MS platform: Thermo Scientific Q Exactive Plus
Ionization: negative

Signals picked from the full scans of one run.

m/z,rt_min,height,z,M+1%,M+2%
259.1456,6.91,1.2e5,1,18,-
688.3240,6.92,3.3e5,1,35,-
184.0982,6.92,2.9e5,1,9,-
565.1204,6.92,2.6e5,1,30,-
512.3096,6.92,1.9e5,1,29,-
603.2526,6.92,1.1e5,1,29,-
341.0914,6.94,2.9e5,1,14,-
607.2411,6.95,2.4e5,1,32,7
201.1136,6.95,1.6e5,1,11,-
335.1618,6.95,1.5e5,1,17,-
456.1452,6.96,1.9e5,1,24,-
261.1348,6.96,1.7e5,1,13,-
318.1199,6.96,1.2e5,-,-,-
534.2942,6.97,1.3e5,1,34,-
263.1406,6.97,1.1e5,1,15,-
539.2578,6.98,1.8e5,-,-,-
241.0723,6.99,1.2e5,1,12,-
443.1750,6.99,4.7e5,1,24,4
591.3240,6.99,4.4e5,1,28,6
316.1672,6.99,1.3e5,1,17,-
608.3143,7.00,2.0e5,1,27,-
605.3035,7.01,6.5e5,1,28,6
147.0454,7.01,2.7e5,1,10,-
529.2509,7.01,2.6e5,1,25,-
1110.5574,7.03,6.6e5,1,58,19
535.1102,7.03,1.4e5,1,27,-
271.0828,7.03,1.1e5,1,11,-
1127.5477,7.03,1.0e5,1,51,25
364.1885,7.03,2.4e5,1,21,-
461.1858,7.04,1.4e5,1,28,-
530.2299,7.04,1.3e5,1,22,-
425.2187,7.05,1.7e5,1,24,-
442.2087,7.05,1.5e5,1,20,-
327.1930,7.05,1.1e5,1,13,-
537.1258,7.06,1.6e5,1,26,-
626.2835,7.06,1.6e5,1,47,-
299.1140,7.07,3.0e5,1,14,-
121.0660,7.09,3.5e5,1,8,-
119.0503,7.09,1.8e5,-,-,-
261.1347,7.09,1.6e5,1,14,-
225.1135,7.09,1.3e5,1,14,-
610.3209,7.09,1.1e5,1,30,-
211.0615,7.10,5.6e5,1,9,-
233.0435,7.10,1.6e5,1,12,-
465.1438,7.10,1.5e5,1,19,-
197.0934,7.10,4.7e5,1,9,-
567.1362,7.12,3.0e5,1,29,6
622.2933,7.12,1.7e5,1,25,-
411.1878,7.12,1.6e5,1,22,-
227.1293,7.13,8.2e5,1,12,-
679.7985,7.13,2.8e5,2,62,-
311.1407,7.13,1.8e5,1,23,-
206.0826,7.14,1.1e6,1,11,-
649.2509,7.15,7.5e5,1,35,9
478.2200,7.16,8.5e5,1,25,4
203.1293,7.16,1.4e5,1,12,-
400.2093,7.17,8.7e5,1,20,3
221.0857,7.18,4.9e5,1,10,5
256.1560,7.19,4.1e5,1,15,-
462.2465,7.19,2.9e5,1,24,5
640.2731,7.19,1.1e5,1,34,-
798.3659,7.20,1.9e5,1,37,12
760.8474,7.20,1.5e5,2,78,-
426.1890,7.20,1.4e5,1,17,-
635.3505,7.22,7.0e5,1,28,7
315.1933,7.22,4.6e5,1,15,-
525.3079,7.22,3.2e5,1,32,-
652.3407,7.22,2.6e5,1,31,8
537.1262,7.22,1.9e5,1,27,-
275.1507,7.23,1.0e5,1,14,-
389.1250,7.24,6.9e5,1,21,3
649.3299,7.24,6.7e5,1,29,6
253.0724,7.24,6.5e5,1,12,-
164.0357,7.24,1.7e5,1,8,-
309.1212,7.24,1.6e5,1,14,-
476.2621,7.24,1.0e5,1,22,-
573.2772,7.25,2.3e5,1,26,-
531.2432,7.25,1.7e5,1,23,-
468.2472,7.26,5.6e5,1,24,4
193.0511,7.29,3.3e5,1,10,-
420.2149,7.29,3.2e5,1,20,-
280.0880,7.29,1.5e5,1,11,-
343.0837,7.29,1.2e5,-,-,-
460.2210,7.30,3.1e5,1,25,-
245.0937,7.30,1.2e5,1,15,-
427.2344,7.31,2.2e5,1,22,-
223.0618,7.31,2.0e5,1,12,-
203.1294,7.31,1.9e5,1,10,-
246.0755,7.32,8.7e5,2,24,-
335.1620,7.32,8.6e5,1,18,2
305.1514,7.32,4.2e5,1,17,-
171.0667,7.32,1.7e5,1,9,-
439.2094,7.32,1.3e5,1,22,-
261.1349,7.33,1.8e5,1,14,-
218.0826,7.34,1.2e5,1,13,-
361.2239,7.35,7.6e5,1,20,3
424.2201,7.35,1.4e5,1,19,-
666.3200,7.35,1.3e5,-,-,-
299.1141,7.35,1.1e5,1,13,-
217.1085,7.36,9.2e5,1,11,-
323.0679,7.36,2.4e5,1,18,-
356.2197,7.37,3.6e5,1,17,-
615.2824,7.37,2.6e5,1,32,-
669.2777,7.37,1.6e5,1,34,-
364.1885,7.37,1.0e5,-,-,-
185.0823,7.39,1.9e5,1,10,-
186.1139,7.39,6.5e5,1,9,-
316.1672,7.39,3.1e5,1,18,-
385.0937,7.41,1.0e5,1,23,-
1152.5694,7.41,1.0e5,1,52,22
595.1316,7.41,4.7e5,1,29,7
696.3670,7.41,2.8e5,1,34,8
617.3035,7.43,2.0e5,1,31,8
455.2145,7.43,1.1e5,1,21,-
693.3561,7.44,6.6e5,1,33,8
737.3377,7.45,1.8e5,1,38,10
467.1171,7.46,8.8e5,1,21,7
540.3051,7.46,2.0e5,1,32,-
396.1782,7.46,1.3e5,1,16,-
333.0624,7.47,2.2e5,1,16,-
204.0670,7.48,5.5e5,1,13,-
262.0705,7.48,3.7e5,2,22,-
435.1450,7.49,3.2e5,1,19,4
243.1719,7.52,4.6e5,1,12,-
271.1558,7.52,1.4e5,-,-,-
315.1457,7.53,1.5e5,1,14,-
263.1506,7.53,1.4e5,1,14,-
565.1208,7.55,3.9e5,1,27,-
710.3464,7.55,1.3e5,1,28,-
317.1149,7.55,1.3e5,1,16,-
203.1294,7.55,1.0e5,-,-,-
305.1513,7.56,5.1e5,1,18,-
267.0516,7.56,4.3e5,1,14,-
209.0460,7.56,1.5e5,1,10,-
423.1682,7.56,1.5e5,1,19,-
669.2635,7.56,1.3e5,1,38,-
209.0824,7.58,2.6e5,1,11,-
286.1666,7.58,4.5e5,1,14,-
352.1521,7.58,2.6e5,1,17,-
349.1623,7.58,1.8e5,-,-,-
317.1515,7.60,1.1e5,1,24,-
153.0924,7.61,8.3e5,1,11,-
374.1729,7.61,7.0e5,1,20,2
740.3934,7.61,2.6e5,1,32,10
415.2028,7.62,1.0e6,1,18,4
478.1988,7.62,4.8e5,1,22,-
197.0824,7.62,4.6e5,1,9,-
535.1105,7.62,2.3e5,1,26,-
199.0981,7.62,1.1e5,-,-,-
737.3824,7.63,7.2e5,1,33,8
1094.5627,7.63,3.8e5,1,57,17
256.1561,7.63,2.8e5,1,14,-
661.3298,7.63,2.0e5,1,32,-
381.1927,7.63,1.5e5,1,22,-
112.9858,7.64,8.7e5,-,-,-
567.1377,7.65,1.4e5,1,29,-
567.1726,7.65,3.1e5,1,28,7
309.1351,7.65,2.0e5,1,17,-
447.2069,7.66,2.2e5,1,26,-
385.1698,7.66,1.7e5,1,22,-
240.0756,7.66,1.1e5,2,22,-
427.2343,7.68,5.2e5,1,26,5
444.2246,7.68,1.4e5,1,24,-
495.2102,7.68,1.1e5,1,35,-
324.1210,7.69,1.5e5,1,15,-
478.2202,7.70,4.0e5,1,24,3
297.0985,7.70,6.9e5,1,16,2
553.2735,7.70,1.7e5,1,23,-
663.2681,7.72,1.8e5,1,36,-
333.1464,7.72,1.2e5,-,-,-
354.1929,7.72,9.9e4,1,19,-
496.2309,7.73,2.9e5,1,27,-
335.1620,7.74,5.8e5,1,20,2
476.2621,7.74,2.4e5,1,21,-
303.1357,7.74,1.1e5,1,15,-
754.3944,7.74,1.1e5,1,32,-
259.1457,7.74,1.0e5,-,-,-
229.1086,7.75,1.4e5,1,12,-
494.2152,7.75,1.4e5,-,-,-
245.1400,7.75,1.0e5,-,-,-
554.2365,7.76,3.4e5,1,31,7
385.0936,7.76,1.2e5,1,21,-
420.1785,7.76,3.2e5,1,21,-
151.0768,7.78,7.3e5,1,9,-
420.1611,7.78,5.0e5,1,23,-
195.0667,7.78,3.3e5,1,10,-
784.4427,7.78,3.1e5,1,36,9
665.2841,7.78,1.3e5,1,34,-
447.0942,7.79,2.4e5,1,22,-
319.1306,7.81,3.6e5,1,17,-
495.2260,7.81,1.3e5,-,-,-
447.2070,7.81,9.8e4,-,-,-
781.4315,7.82,5.7e5,1,36,11
705.3562,7.82,1.7e5,1,37,-
310.1303,7.83,2.0e5,1,18,-
1150.5535,7.84,2.2e5,1,63,-
277.1563,7.84,1.7e5,1,17,-
343.1405,7.86,3.3e5,1,17,4
595.1315,7.86,3.0e5,1,30,7
367.2133,7.88,1.2e5,1,20,-
